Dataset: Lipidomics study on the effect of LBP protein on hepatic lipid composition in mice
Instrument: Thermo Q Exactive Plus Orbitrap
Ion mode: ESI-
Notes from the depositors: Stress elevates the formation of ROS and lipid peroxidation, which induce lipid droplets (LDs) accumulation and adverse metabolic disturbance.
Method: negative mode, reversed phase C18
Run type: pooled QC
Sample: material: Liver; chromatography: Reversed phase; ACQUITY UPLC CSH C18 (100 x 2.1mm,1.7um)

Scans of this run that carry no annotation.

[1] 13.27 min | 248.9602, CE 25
**intense (50-100%)** 112.985

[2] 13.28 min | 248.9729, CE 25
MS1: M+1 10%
**faint (0-15%)** 112.985
**intense (50-100%)** 248.973

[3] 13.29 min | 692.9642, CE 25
**faint (0-15%)** 237.221 / 263.236 / 347.330 / 364.357 / 365.344 / 406.369 / 614.589 / 616.607
**moderate (15-50%)** 390.374 / 647.618
**intense (50-100%)** 646.615

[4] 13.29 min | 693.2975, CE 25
**faint (0-15%)** 390.374 / 391.377 / 617.605 / 646.614
**intense (50-100%)** 647.619

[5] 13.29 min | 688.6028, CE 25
**moderate (15-50%)** 93.316 / 98.270 / 141.853 / 143.347 / 168.260 / 469.968
**intense (50-100%)** 87.655 / 301.232

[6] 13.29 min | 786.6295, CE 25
**faint (0-15%)** 78.958 / 141.962 / 178.104 / 245.142 / 279.235 / 280.235 / 283.265 / 292.751 / 301.232 / 383.150 / 407.969 / 534.080 / 699.494 / 740.537
**moderate (15-50%)** 96.959
**intense (50-100%)** 139.006

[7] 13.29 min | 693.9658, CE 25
**faint (0-15%)** 237.223 / 390.373 / 391.377 / 615.592 / 617.610 / 648.623
**intense (50-100%)** 647.619

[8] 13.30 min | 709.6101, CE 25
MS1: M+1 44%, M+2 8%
**moderate (15-50%)** 78.874 / 193.784 / 204.031 / 331.228 / 702.724
**intense (50-100%)** 87.008 / 88.003 / 301.243

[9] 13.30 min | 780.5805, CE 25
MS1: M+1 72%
**faint (0-15%)** 100.933
**intense (50-100%)** 115.920 / 158.975

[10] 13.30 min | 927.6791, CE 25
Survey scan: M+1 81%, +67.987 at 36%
**moderate (15-50%)** 799.670
**intense (50-100%)** 112.985

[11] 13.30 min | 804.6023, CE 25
**faint (0-15%)** 76.966 / 131.149 / 157.086 / 205.892 / 279.233 / 280.235 / 432.787 / 639.186 / 736.567
**moderate (15-50%)** 156.980 / 255.233 / 301.229
**intense (50-100%)** 113.925 / 281.248 / 744.552

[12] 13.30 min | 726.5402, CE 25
**faint (0-15%)** 156.103 / 261.014 / 263.213 / 300.061 / 301.223 / 334.044
**intense (50-100%)** 78.918

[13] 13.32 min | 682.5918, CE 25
**moderate (15-50%)** 197.251 / 355.097
**intense (50-100%)** 301.203 / 301.243 / 682.595

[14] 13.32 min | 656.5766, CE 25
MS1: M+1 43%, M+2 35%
**moderate (15-50%)** 81.051 / 110.937 / 164.205 / 193.904 / 413.463 / 416.897 / 435.351 / 465.818
**intense (50-100%)** 301.217 / 656.571

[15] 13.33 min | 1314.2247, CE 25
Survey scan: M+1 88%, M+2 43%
**faint (0-15%)** 145.002 / 164.162 / 301.197 / 447.326 / 450.873 / 656.228 / 903.434 / 1127.394
**moderate (15-50%)** 301.232
**intense (50-100%)** 620.599 / 646.614

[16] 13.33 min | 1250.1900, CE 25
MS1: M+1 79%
**faint (0-15%)** 85.863 / 138.909 / 301.201 / 301.238 / 534.018 / 584.578 / 639.955 / 646.597 / 1145.093 / 1232.157
**intense (50-100%)** 1250.192

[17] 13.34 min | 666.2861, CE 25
**faint (0-15%)** 263.238 / 338.342 / 364.359 / 590.590
**intense (50-100%)** 620.600

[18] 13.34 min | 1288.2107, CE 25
**faint (0-15%)** 141.968 / 247.718 / 295.093 / 301.233 / 365.363 / 511.046 / 901.917 / 1235.506
**intense (50-100%)** 620.601 / 621.603

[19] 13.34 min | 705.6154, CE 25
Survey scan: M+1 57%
**faint (0-15%)** 80.916 / 82.953 / 83.024 / 144.888 / 156.167 / 168.051 / 238.058 / 364.359 / 479.324 / 550.112
**moderate (15-50%)** 620.599
**intense (50-100%)** 84.008

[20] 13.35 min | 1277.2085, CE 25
**faint (0-15%)** 110.937 / 141.913 / 301.224 / 321.799 / 673.614 / 759.502 / 801.656
**intense (50-100%)** 1277.212

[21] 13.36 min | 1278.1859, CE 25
**intense (50-100%)** 301.218 / 323.005 / 656.576

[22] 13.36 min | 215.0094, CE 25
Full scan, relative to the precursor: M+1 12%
**faint (0-15%)** 215.048 / 215.058 / 215.127
**intense (50-100%)** 215.009

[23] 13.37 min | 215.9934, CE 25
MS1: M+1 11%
**faint (0-15%)** 144.008
**intense (50-100%)** 215.993

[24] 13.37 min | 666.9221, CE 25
**faint (0-15%)** 237.222 / 263.239 / 321.316 / 338.342 / 590.588 / 621.602
**moderate (15-50%)** 364.358
**intense (50-100%)** 620.599

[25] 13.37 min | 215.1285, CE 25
**faint (0-15%)** 214.960 / 215.048 / 215.057 / 215.128
**intense (50-100%)** 215.009

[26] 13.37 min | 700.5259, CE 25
**faint (0-15%)** 144.896 / 196.882 / 280.041 / 301.234
**moderate (15-50%)** 654.635
**intense (50-100%)** 78.918

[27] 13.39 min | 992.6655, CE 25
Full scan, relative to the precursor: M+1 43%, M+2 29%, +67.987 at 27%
**faint (0-15%)** 180.973 / 301.212
**intense (50-100%)** 112.985

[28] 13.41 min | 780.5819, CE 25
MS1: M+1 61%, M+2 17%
**faint (0-15%)** 99.924 / 100.933
**intense (50-100%)** 115.920 / 158.975

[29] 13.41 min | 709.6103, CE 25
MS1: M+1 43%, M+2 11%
**moderate (15-50%)** 144.174 / 192.160 / 212.059 / 244.741 / 301.215 / 375.972 / 489.125 / 663.624
**intense (50-100%)** 87.008 / 88.003

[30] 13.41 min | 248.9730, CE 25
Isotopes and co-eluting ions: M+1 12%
**faint (0-15%)** 112.985
**intense (50-100%)** 248.973

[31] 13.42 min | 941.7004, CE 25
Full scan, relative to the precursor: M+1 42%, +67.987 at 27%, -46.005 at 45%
**faint (0-15%)** 128.959 / 129.975 / 216.848 / 221.154 / 237.109 / 294.179 / 301.201 / 301.242 / 350.679 / 388.349
**moderate (15-50%)** 236.106 / 293.175 / 813.684
**intense (50-100%)** 112.985

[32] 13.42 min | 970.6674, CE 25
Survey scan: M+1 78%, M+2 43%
**faint (0-15%)** 99.925 / 100.932 / 112.984 / 215.761 / 301.198 / 301.233 / 669.859
**intense (50-100%)** 115.920 / 158.975

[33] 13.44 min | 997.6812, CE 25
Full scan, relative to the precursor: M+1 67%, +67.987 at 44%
**faint (0-15%)** 141.021 / 150.923 / 152.921 / 180.973 / 301.230 / 381.887 / 585.913 / 637.333
**moderate (15-50%)** 801.683
**intense (50-100%)** 112.985

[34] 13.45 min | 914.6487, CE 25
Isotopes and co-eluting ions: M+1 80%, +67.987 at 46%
**faint (0-15%)** 88.090
**moderate (15-50%)** 112.984 / 144.904 / 265.147 / 301.204 / 301.244 / 367.356 / 383.856 / 630.603
**intense (50-100%)** 102.956 / 221.154 / 236.105 / 279.233 / 293.176 / 854.667

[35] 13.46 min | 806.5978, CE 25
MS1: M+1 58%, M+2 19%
**faint (0-15%)** 100.933
**intense (50-100%)** 115.920 / 158.975

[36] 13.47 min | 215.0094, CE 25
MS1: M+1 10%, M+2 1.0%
**faint (0-15%)** 214.960 / 215.048 / 215.058 / 215.128
**intense (50-100%)** 215.009

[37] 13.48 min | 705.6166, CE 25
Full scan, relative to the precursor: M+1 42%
**moderate (15-50%)** 83.024 / 301.206 / 301.239 / 440.356
**intense (50-100%)** 84.008 / 620.600

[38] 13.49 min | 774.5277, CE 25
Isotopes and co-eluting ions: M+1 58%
**faint (0-15%)** 143.105 / 301.221 / 546.338
**intense (50-100%)** 126.904

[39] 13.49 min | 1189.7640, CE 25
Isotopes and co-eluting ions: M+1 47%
**faint (0-15%)** 154.175 / 171.005 / 174.857 / 190.105 / 193.953 / 301.226 / 435.249 / 530.167 / 631.757 / 699.498
**moderate (15-50%)** 78.958 / 279.232 / 281.249 / 415.224 / 433.237 / 697.479
**intense (50-100%)** 152.995 / 1189.763

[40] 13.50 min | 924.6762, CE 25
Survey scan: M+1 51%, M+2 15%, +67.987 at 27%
**faint (0-15%)** 301.215
**intense (50-100%)** 112.985

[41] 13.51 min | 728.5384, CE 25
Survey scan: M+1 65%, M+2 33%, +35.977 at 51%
**faint (0-15%)** 78.918 / 211.770 / 271.220 / 383.353 / 449.436
**intense (50-100%)** 80.916 / 682.636

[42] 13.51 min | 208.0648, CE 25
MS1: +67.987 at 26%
**faint (0-15%)** 103.919 / 104.001 / 147.939 / 161.030 / 164.107
**intense (50-100%)** 208.064

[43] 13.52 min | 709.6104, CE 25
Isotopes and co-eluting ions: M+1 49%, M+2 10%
**moderate (15-50%)** 279.201 / 595.462 / 641.084
**intense (50-100%)** 87.008 / 301.217

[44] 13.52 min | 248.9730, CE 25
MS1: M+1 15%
**faint (0-15%)** 112.985 / 154.973
**intense (50-100%)** 248.973

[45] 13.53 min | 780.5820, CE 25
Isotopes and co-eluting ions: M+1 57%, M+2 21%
**faint (0-15%)** 95.873 / 100.933 / 301.224 / 303.234 / 372.896 / 482.437 / 780.582
**intense (50-100%)** 115.920 / 158.975

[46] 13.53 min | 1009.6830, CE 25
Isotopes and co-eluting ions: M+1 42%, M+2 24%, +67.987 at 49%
**faint (0-15%)** 180.972 / 255.233 / 279.232 / 301.203 / 301.243 / 486.093
**moderate (15-50%)** 281.249 / 813.685
**intense (50-100%)** 112.985

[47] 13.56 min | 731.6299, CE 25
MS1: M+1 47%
**moderate (15-50%)** 229.826 / 339.877
**intense (50-100%)** 84.008 / 279.232 / 646.613

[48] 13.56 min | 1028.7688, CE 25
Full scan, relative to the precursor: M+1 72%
**faint (0-15%)** 97.120 / 101.913 / 135.064 / 144.889 / 202.975 / 234.245 / 276.169 / 301.226 / 960.775
**moderate (15-50%)** 279.231 / 283.265
**intense (50-100%)** 303.232 / 1028.777

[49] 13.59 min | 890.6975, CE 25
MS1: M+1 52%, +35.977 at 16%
**moderate (15-50%)** 113.135 / 287.725 / 495.687 / 578.222
**intense (50-100%)** 813.684

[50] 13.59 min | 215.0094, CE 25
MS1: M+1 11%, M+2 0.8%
**faint (0-15%)** 214.960 / 215.128
**intense (50-100%)** 215.009

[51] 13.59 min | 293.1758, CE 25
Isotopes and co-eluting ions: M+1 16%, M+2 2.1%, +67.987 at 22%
**faint (0-15%)** 236.133
**moderate (15-50%)** 193.159 / 220.147 / 249.186
**intense (50-100%)** 221.154 / 236.105 / 293.178

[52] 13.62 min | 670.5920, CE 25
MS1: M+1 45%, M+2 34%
**moderate (15-50%)** 147.073 / 194.995 / 458.253
**intense (50-100%)** 301.196 / 301.239 / 624.618 / 670.598

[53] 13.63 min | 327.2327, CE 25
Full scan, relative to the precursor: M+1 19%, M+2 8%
**moderate (15-50%)** 75.008 / 168.042 / 190.928 / 246.816 / 261.205 / 301.235
**intense (50-100%)** 146.937 / 283.243

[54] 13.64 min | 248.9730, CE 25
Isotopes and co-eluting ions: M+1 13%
**faint (0-15%)** 112.985 / 154.973
**intense (50-100%)** 248.973

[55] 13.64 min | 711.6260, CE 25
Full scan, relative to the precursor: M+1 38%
**faint (0-15%)** 101.022 / 112.109 / 120.906 / 297.292
**moderate (15-50%)** 301.219
**intense (50-100%)** 665.628

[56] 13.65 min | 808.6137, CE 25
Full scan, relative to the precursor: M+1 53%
**faint (0-15%)** 100.932 / 301.202
**intense (50-100%)** 115.920 / 158.975

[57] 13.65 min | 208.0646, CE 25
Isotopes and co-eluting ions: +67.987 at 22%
**faint (0-15%)** 78.004 / 106.933 / 125.937 / 152.100 / 163.985 / 164.107
**intense (50-100%)** 208.065

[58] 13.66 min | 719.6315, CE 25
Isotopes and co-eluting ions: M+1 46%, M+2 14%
**faint (0-15%)** 202.930 / 238.079 / 711.724
**moderate (15-50%)** 301.239
**intense (50-100%)** 84.008 / 634.620

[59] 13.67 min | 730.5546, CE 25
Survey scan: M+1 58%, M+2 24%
**faint (0-15%)** 78.918 / 94.980 / 142.049 / 176.805 / 261.867 / 295.009 / 489.785 / 528.010 / 674.565
**moderate (15-50%)** 301.229
**intense (50-100%)** 80.916

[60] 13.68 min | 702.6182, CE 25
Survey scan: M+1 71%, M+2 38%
**faint (0-15%)** 186.143 / 296.327 / 301.230
**moderate (15-50%)** 80.916
**intense (50-100%)** 78.918

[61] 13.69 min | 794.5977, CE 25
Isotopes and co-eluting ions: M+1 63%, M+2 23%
**faint (0-15%)** 100.932 / 301.216
**intense (50-100%)** 115.920 / 158.975

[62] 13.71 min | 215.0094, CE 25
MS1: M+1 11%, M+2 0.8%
**faint (0-15%)** 214.961 / 214.971 / 215.048 / 215.058 / 215.127
**intense (50-100%)** 215.009

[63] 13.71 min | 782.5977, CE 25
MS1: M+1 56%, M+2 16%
**faint (0-15%)** 99.925 / 100.933 / 301.226
**intense (50-100%)** 115.920 / 158.975
